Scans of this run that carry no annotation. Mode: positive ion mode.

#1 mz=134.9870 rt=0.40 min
strong (>30%): 97.0081 55.9352
medium (5-30%): 125.9611 125.0027 107.0494 106.9923 90.9482 78.9976 72.9378
weak (<5%): 108.9586 107.9508 107.0860 105.9351 93.0703 89.9405 79.0550 71.9299 60.9872

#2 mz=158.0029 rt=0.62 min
strong (>30%): 125.0026 97.0080
medium (5-30%): 153.9556 146.9612 135.9454 129.9791 128.9507 125.9611 112.0759 111.9687 106.9922 78.9976 72.9377 70.9425 55.9352
weak (<5%): 112.1121 90.9480 84.0449

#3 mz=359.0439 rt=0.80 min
strong (>30%): 359.0431
medium (5-30%): 301.0378 269.0480 232.8962 204.0243 199.9904 132.0030 114.8932 112.8960 96.9222 62.9825
weak (<5%): 315.0536 287.0582 257.0481 255.0325 226.0062 146.0185 138.0526

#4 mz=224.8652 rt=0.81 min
strong (>30%): 104.9926 98.9194 96.9222
medium (5-30%): 116.9925
weak (<5%): 165.0136 164.9307 135.0029 80.9486 62.9825

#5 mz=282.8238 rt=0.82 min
strong (>30%): 98.9757 98.9194 96.9222
medium (5-30%): 265.0229 223.0116 214.8361 205.0020 177.0069 164.9304 162.9913 158.9963 144.9807 134.9966 116.9861 104.9927 84.9604 82.9455 80.9485

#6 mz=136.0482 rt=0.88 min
strong (>30%): 136.0482
medium (5-30%): 119.7196 96.9494 73.1611 68.7927 55.8209

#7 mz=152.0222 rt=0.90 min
strong (>30%): 110.0605
medium (5-30%): 152.0219 84.0449 77.0798 76.0762

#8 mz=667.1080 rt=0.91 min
strong (>30%): 667.1058 375.0153
medium (5-30%): 331.0541 315.0793
weak (<5%): 353.0341 303.0310 285.0227 96.9512

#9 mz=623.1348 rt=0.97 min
strong (>30%): 623.1348 331.0479 287.0549
medium (5-30%): 305.0656 269.0442 261.0753 243.0651 225.0544 199.0756 56.9656
weak (<5%): 217.0858 201.0545 197.0594 164.0229 144.0329 142.0173 125.1072 72.9603

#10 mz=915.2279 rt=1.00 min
strong (>30%): 623.1351 331.0501
medium (5-30%): 305.0654 287.0547 269.0437 243.0651 225.0544 56.9656
weak (<5%): 349.0544 261.0757 217.0862 199.0753 164.0228 125.1075

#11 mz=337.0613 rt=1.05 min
strong (>30%): 337.0614
medium (5-30%): 279.0561 204.0241 203.0765 132.0032
weak (<5%): 261.0447 247.0660 233.0507 221.0873 221.0519 217.0561 178.0087 175.0452 164.0288 160.0341 146.0187 138.0524 62.9825

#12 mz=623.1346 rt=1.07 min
strong (>30%): 623.1346 331.0464 287.0547
medium (5-30%): 305.0653 269.0442 261.0753 243.0651 225.0545 199.0751 56.9656
weak (<5%): 231.0648 217.0851 172.0278 164.0228 144.0331 142.0177 125.1072 72.9603

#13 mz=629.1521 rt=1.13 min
strong (>30%): 629.1516 337.0615
medium (5-30%): 315.0797 279.0562 204.0242 203.0765 132.0032
weak (<5%): 247.0667 233.0517 221.0868 217.0565 178.0087 175.0457 146.0188 138.0524

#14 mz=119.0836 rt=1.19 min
strong (>30%): 73.0848
medium (5-30%): 72.0815 56.0584
weak (<5%): 55.0551

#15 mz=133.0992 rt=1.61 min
strong (>30%): 87.1003
medium (5-30%): 86.0970 70.0739
weak (<5%): 69.0706

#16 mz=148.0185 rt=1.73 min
strong (>30%): 130.0862 130.0288 120.0557 120.0450 102.0552 97.0082 84.0452 83.0672 74.0242 70.1013 70.0909

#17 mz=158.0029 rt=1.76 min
strong (>30%): 125.0027 97.0080
medium (5-30%): 112.1124 106.9923 78.9976
weak (<5%): 146.9613 129.9788 112.0761 111.9687 84.0449 55.9352

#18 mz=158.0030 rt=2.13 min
strong (>30%): 125.0026 97.0080
medium (5-30%): 112.1123 106.9922 78.9977 55.9352
weak (<5%): 153.9561 146.9614 135.9458 130.0652 129.9789 128.9507 112.0761 111.9686 84.0450 70.0659

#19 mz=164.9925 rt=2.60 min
strong (>30%): 147.0232 97.0080
medium (5-30%): 137.0389 136.9533 118.9427 108.9585 99.0205 90.9482 78.9977 69.0343
weak (<5%): 125.0026 123.0440 123.0234 95.0858 91.0547 74.9533 72.9377 56.9429

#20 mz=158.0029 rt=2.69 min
strong (>30%): 125.0026 97.0080
medium (5-30%): 112.0760 111.9685 106.9923 78.9976 55.9352
weak (<5%): 153.9556 146.9612 135.9453 129.9788 128.9509 112.1124 84.0449 72.9378 70.9425 70.0659 53.0394

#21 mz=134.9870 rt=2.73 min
strong (>30%): 97.0080
medium (5-30%): 125.0025 107.0495 78.9976 72.9378 55.9352
weak (<5%): 125.9610 108.9585 106.9921 93.0704 90.9482 79.0549

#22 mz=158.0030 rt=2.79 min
strong (>30%): 125.0027 97.0081
medium (5-30%): 112.1126 106.9923 78.9977 55.9352
weak (<5%): 153.9563 146.9611 135.9454 130.0653 129.9790 128.9511 112.0761 111.9689 84.0451 70.9425 70.0660

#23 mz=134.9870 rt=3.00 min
strong (>30%): 97.0081
medium (5-30%): 125.0026 107.0496 106.9923 78.9976 72.9378 55.9352
weak (<5%): 125.9610 108.9586 107.9507 107.0858 93.0703 90.9481 79.0547 60.9872

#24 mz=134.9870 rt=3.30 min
strong (>30%): 97.0081
medium (5-30%): 125.9610 125.0027 107.0496 106.9924 90.9481 78.9977 72.9379 55.9352
weak (<5%): 108.9585 107.9510 89.9405 79.0550 71.9300 60.9872

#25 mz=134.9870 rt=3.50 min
strong (>30%): 97.0081
medium (5-30%): 125.9611 125.0027 107.0495 106.9923 90.9482 78.9976 72.9379 55.9352
weak (<5%): 108.9585 107.9509 107.0860 93.0704 79.0549 71.9301

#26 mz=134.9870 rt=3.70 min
strong (>30%): 97.0081
medium (5-30%): 125.9610 125.0027 106.9922 90.9482 78.9977 72.9378 55.9352
weak (<5%): 108.9585 107.9505 107.0860 107.0495 79.0548 71.9300 60.9872

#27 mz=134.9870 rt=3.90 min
strong (>30%): 97.0080
medium (5-30%): 125.9612 125.0026 107.0495 90.9482 78.9976 72.9378 55.9352
weak (<5%): 107.9508 106.9923 93.0703 79.0549 60.9873

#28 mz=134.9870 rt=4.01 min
strong (>30%): 97.0080
medium (5-30%): 125.9611 125.0026 107.0494 106.9923 90.9482 78.9977 72.9377 55.9352
weak (<5%): 108.9586 107.9508 89.9403 79.0548 60.9873

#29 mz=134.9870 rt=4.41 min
strong (>30%): 97.0080
medium (5-30%): 125.9610 125.0025 106.9922 90.9481 78.9977 72.9378 55.9352
weak (<5%): 107.9506 107.0859 107.0495 93.0703 89.9405 79.0549 71.9300 60.9872

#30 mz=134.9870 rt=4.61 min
strong (>30%): 97.0080
medium (5-30%): 125.9610 125.0026 107.0495 106.9922 90.9482 78.9976 72.9378 55.9352
weak (<5%): 108.9587 107.9507 93.0704 79.0548 71.9299 60.9873

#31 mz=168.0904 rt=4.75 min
strong (>30%): 122.0878 120.0810
medium (5-30%): 168.0913 121.0844
weak (<5%): 151.0659 133.0553 105.0612 103.0546

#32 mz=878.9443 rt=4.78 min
strong (>30%): 835.9017
medium (5-30%): 878.9432 602.9118 554.8907 474.9998 400.9994
weak (<5%): 584.8998 515.8442 497.8329 457.7998 449.0187 431.0107 426.9773 405.9414 357.9195 328.9166 88.0761 70.0658

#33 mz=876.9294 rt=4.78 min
strong (>30%): 835.9020
medium (5-30%): 602.9100 554.8870 515.8441 497.8338 405.9413 400.9996 96.9520 96.9452 88.0763
weak (<5%): 474.9956 431.0085 361.9509 328.9160 313.9305 273.0868 170.0236 70.0659

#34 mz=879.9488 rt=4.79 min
strong (>30%): 836.9051
medium (5-30%): 835.9003 603.9143 602.9115 555.8925 402.0036 400.9966
weak (<5%): 879.9433 734.8773 585.9049 515.8412 476.0031 457.7999 450.0239 406.9429 328.9165 88.0763 70.0658

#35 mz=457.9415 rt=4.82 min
strong (>30%): 446.4337
medium (5-30%): 457.9405 446.9352 437.4276 422.4228 413.4165 371.1442 166.8663 116.9862 101.9978 98.9757 96.9459 88.0762 70.0659 56.9656
weak (<5%): 455.4361 134.9968 96.9530

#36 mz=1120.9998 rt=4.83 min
strong (>30%): 286.1030 154.0610 112.0508
weak (<5%): 95.0245

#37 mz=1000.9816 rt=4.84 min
strong (>30%): 835.9014
medium (5-30%): 1000.9750 602.9116 554.8895 474.9993 400.9984 120.0809 96.9492
weak (<5%): 584.8990 497.8322 449.0196 405.9415 357.9212 328.9175 313.9313 218.0457 88.0761 70.0658

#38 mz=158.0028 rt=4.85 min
strong (>30%): 125.0027 97.0081
medium (5-30%): 112.1124 106.9923 78.9976
weak (<5%): 148.0184 146.9614 128.9509 112.0760 55.9353

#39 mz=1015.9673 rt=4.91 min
strong (>30%): 835.9020
medium (5-30%): 602.9112 554.8909 474.9999 405.9411 400.9986 88.0762
weak (<5%): 733.8745 584.9027 515.8416 497.8331 457.8009 449.0208 431.0092 361.9507 357.9205 170.0233 70.0658

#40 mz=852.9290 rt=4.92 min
strong (>30%): 835.9020
medium (5-30%): 602.9115 554.8907 497.8314 474.9993 400.9989
weak (<5%): 584.9006 515.8408 457.8049 449.0201 431.0110 405.9416 357.9200 328.9171 218.0447 170.0238 88.0763 70.0660

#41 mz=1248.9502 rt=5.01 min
strong (>30%): 414.0531
medium (5-30%): 227.0052 197.0491 166.0307 156.0227 144.0226 126.0122 125.0044
weak (<5%): 285.0109 257.0156 241.0393 210.0204 199.9940 183.0336 182.0252 156.0110 140.9992 136.0618

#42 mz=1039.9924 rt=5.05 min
strong (>30%): 835.9014 188.0704 146.0600
medium (5-30%): 1039.9905 602.9117 474.9989 405.9411 400.9985 205.0971 144.0806 118.0654
weak (<5%): 554.8896 515.8430 497.8336 449.0202 159.0912 88.0761 70.0659

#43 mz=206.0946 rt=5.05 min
strong (>30%): 189.0739 147.0634
medium (5-30%): 171.0633 160.0950 146.0598 145.0842 119.0687 118.0653
weak (<5%): 188.0706 144.0782 133.0840 96.9491

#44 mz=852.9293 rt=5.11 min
strong (>30%): 835.9020
medium (5-30%): 602.9116 554.8911 474.9994 400.9989 70.0658
weak (<5%): 515.8423 497.8329 457.7998 449.0172 431.0070 405.9419 357.9203 328.9169 218.0442 170.0236 88.0761 55.0185

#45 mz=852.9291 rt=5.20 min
strong (>30%): 835.9019
medium (5-30%): 602.9103 554.8895 400.9984 88.0763
weak (<5%): 584.9014 515.8422 497.8333 475.0011 457.8027 449.0202 431.0096 405.9371 357.9189 328.9163 313.9308 170.0243 70.0660

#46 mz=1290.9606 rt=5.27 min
strong (>30%): 456.0637 125.0043
medium (5-30%): 396.0427 227.0052 167.0273 156.0226 140.9992 140.0165 139.0324 126.0122 112.0218
weak (<5%): 199.9944 183.0338 181.0178 166.0309 144.0224 97.0112 80.0501

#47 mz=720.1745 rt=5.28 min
strong (>30%): 456.0634
medium (5-30%): 396.0424 227.0048 167.0273 156.0223 140.9991 140.0167 139.0322 126.0121 125.0043 112.0218
weak (<5%): 277.0221 244.0649 197.0492 182.0259 181.0181 144.0226 97.0112

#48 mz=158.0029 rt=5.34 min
strong (>30%): 125.0027 97.0080
medium (5-30%): 148.0184 106.9923 78.9976
weak (<5%): 141.0908 130.0650 130.0078 120.0239 112.1122 112.0760 55.9353

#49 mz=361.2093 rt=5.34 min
strong (>30%): 361.2097
medium (5-30%): 209.1259 208.1232 207.1208 206.1175 192.1001 191.0968 190.0947 153.0812 152.0789 151.0753
weak (<5%): 330.1662 273.1241 189.0908 176.0731 175.0710 159.0760 154.0832

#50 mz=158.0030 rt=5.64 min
strong (>30%): 125.0027 97.0081
medium (5-30%): 148.0183 106.9922 78.9976
weak (<5%): 130.0651 130.0079 120.0237 112.1124 112.0759 55.9352

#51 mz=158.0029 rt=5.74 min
strong (>30%): 125.0027 97.0081
medium (5-30%): 148.0184 106.9923 78.9977
weak (<5%): 130.0653 130.0080 120.0238 112.1125 112.0760 55.9352

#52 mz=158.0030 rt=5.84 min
strong (>30%): 125.0027 97.0081
medium (5-30%): 148.0184 106.9923 78.9977
weak (<5%): 130.0080 120.0237 112.1124 112.0761 55.9353

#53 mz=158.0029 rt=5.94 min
strong (>30%): 125.0026 97.0080
medium (5-30%): 148.0183 106.9922 78.9977
weak (<5%): 130.0079 120.0238 112.1123 112.0759

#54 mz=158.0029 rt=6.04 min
strong (>30%): 125.0026 97.0080
medium (5-30%): 148.0184 112.1123 106.9923 78.9977
weak (<5%): 130.0079 120.0238 112.0760 55.9352

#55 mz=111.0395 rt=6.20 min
strong (>30%): 97.0100 88.0047
medium (5-30%): 106.0150 99.0138 87.0045 83.0611 68.0502
weak (<5%): 100.0118 98.0077 96.0097 94.0293 89.0025 82.0531 78.9994 77.0133 56.9655 55.0550

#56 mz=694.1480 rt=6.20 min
strong (>30%): 694.1475 456.0639 239.0912 193.0858 179.0701
medium (5-30%): 692.3642 396.0433 244.0645 221.0807 167.0275 165.0550 156.0226 140.0162 126.0120 125.0045 112.0220
weak (<5%): 227.0047 184.0727

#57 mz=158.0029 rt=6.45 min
strong (>30%): 125.0027 97.0081
medium (5-30%): 148.0184 106.9923 78.9976
weak (<5%): 130.0080 120.0237 112.1125 112.0760 55.9352

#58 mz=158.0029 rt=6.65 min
strong (>30%): 125.0026 97.0080
medium (5-30%): 148.0183 106.9922 78.9976
weak (<5%): 158.0033 130.0081 120.0238 112.1123 112.0760 55.9351

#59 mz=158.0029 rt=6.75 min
strong (>30%): 125.0026 97.0080
medium (5-30%): 148.0184 112.1124 106.9923 78.9976
weak (<5%): 158.0033 130.0079 120.0238 112.0757 55.9352

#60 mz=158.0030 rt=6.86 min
strong (>30%): 125.0027 97.0081
medium (5-30%): 148.0184 106.9923 78.9977
weak (<5%): 158.0031 130.0079 120.0239 112.1123 112.0760 55.9352

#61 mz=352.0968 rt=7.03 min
strong (>30%): 329.0805 311.0699 287.0701 269.0596
medium (5-30%): 352.0962 285.0912 267.0804 243.0806 225.0696 137.0963
weak (<5%): 199.0908 181.0800 163.0757 119.0853 96.9520 96.9452 95.0858 72.0814

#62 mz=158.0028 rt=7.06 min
strong (>30%): 125.0026 97.0080
medium (5-30%): 148.0184 130.0078 120.0236 106.9922 78.9975
weak (<5%): 130.0652 112.1123 112.0759 55.9352

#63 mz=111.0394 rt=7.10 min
strong (>30%): 97.0099 88.0047 87.0045
medium (5-30%): 99.0140 96.0098 83.0609
weak (<5%): 106.0151 100.0118 98.0072 90.0085 89.0024 82.0529 78.9994 77.9991 68.0500

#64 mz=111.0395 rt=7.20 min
strong (>30%): 97.0100 88.0048 87.0046
medium (5-30%): 99.0142 96.0097 83.0609
weak (<5%): 106.0152 100.0115 96.9463 89.0026 82.0532 78.9996 77.9994 68.0502

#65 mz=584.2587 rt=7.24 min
strong (>30%): 584.2582 298.1266 297.1231
medium (5-30%): 299.1385 210.1127 209.1072
weak (<5%): 524.2372 392.7452 373.2734 300.1413 271.1062 270.1317 269.1285 253.1326 239.1135 238.1081 237.1025 227.1158

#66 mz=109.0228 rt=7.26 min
strong (>30%): 87.0046 86.0070
medium (5-30%): 109.0225 98.0138 96.0098 95.0122 77.0017 74.9981 67.0550
weak (<5%): 84.0036 81.0704 77.9995 71.9409

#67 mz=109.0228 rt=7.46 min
strong (>30%): 87.0046 86.0070
medium (5-30%): 98.0137 96.0096 95.0121 77.9993 77.0018 67.0550
weak (<5%): 109.0231 84.0032 81.0703 74.9981 71.9409 70.9425

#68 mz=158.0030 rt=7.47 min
strong (>30%): 125.0027 97.0081
medium (5-30%): 148.0184 130.0081 106.9923 78.9976
weak (<5%): 130.0652 120.0238 112.1124 112.0761 55.9352

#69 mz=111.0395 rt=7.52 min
strong (>30%): 97.0100 88.0047 87.0046
medium (5-30%): 106.0152 99.0136 96.0098 77.9993
weak (<5%): 83.0610 78.9996 72.9379 68.0501

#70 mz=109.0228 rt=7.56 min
strong (>30%): 87.0046 86.0069
medium (5-30%): 98.0138 96.0097 95.0121 77.9993 77.0017 67.0550
weak (<5%): 109.0225 89.0089 81.0706 74.9982 71.9409 70.9425

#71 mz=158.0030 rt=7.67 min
strong (>30%): 125.0027 97.0081
medium (5-30%): 148.0184 130.0080 120.0239 112.1124 106.9923 78.9977
weak (<5%): 130.0650 128.9506 112.0758 55.9352

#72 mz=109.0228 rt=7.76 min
strong (>30%): 87.0046 86.0070
medium (5-30%): 109.0227 98.0139 96.0098 95.0121 77.0017
weak (<5%): 77.9995 74.9983 70.9426 67.0549

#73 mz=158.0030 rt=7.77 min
strong (>30%): 125.0027 97.0081
medium (5-30%): 148.0185 130.0081 120.0238 106.9923 102.0918 78.9977
weak (<5%): 158.0027 128.9507 112.1124 112.0760 57.0707 55.9353

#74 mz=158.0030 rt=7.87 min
strong (>30%): 125.0027 97.0081
medium (5-30%): 148.0184 106.9923 78.9977
weak (<5%): 158.0034 146.9618 130.0654 130.0081 120.0238 112.1124 112.0759 102.0917 55.9352

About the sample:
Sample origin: Homo sapiens
Study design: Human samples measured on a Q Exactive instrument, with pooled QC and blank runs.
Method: Q Exactive
Project: data grenoble-08-06-2020-blabla
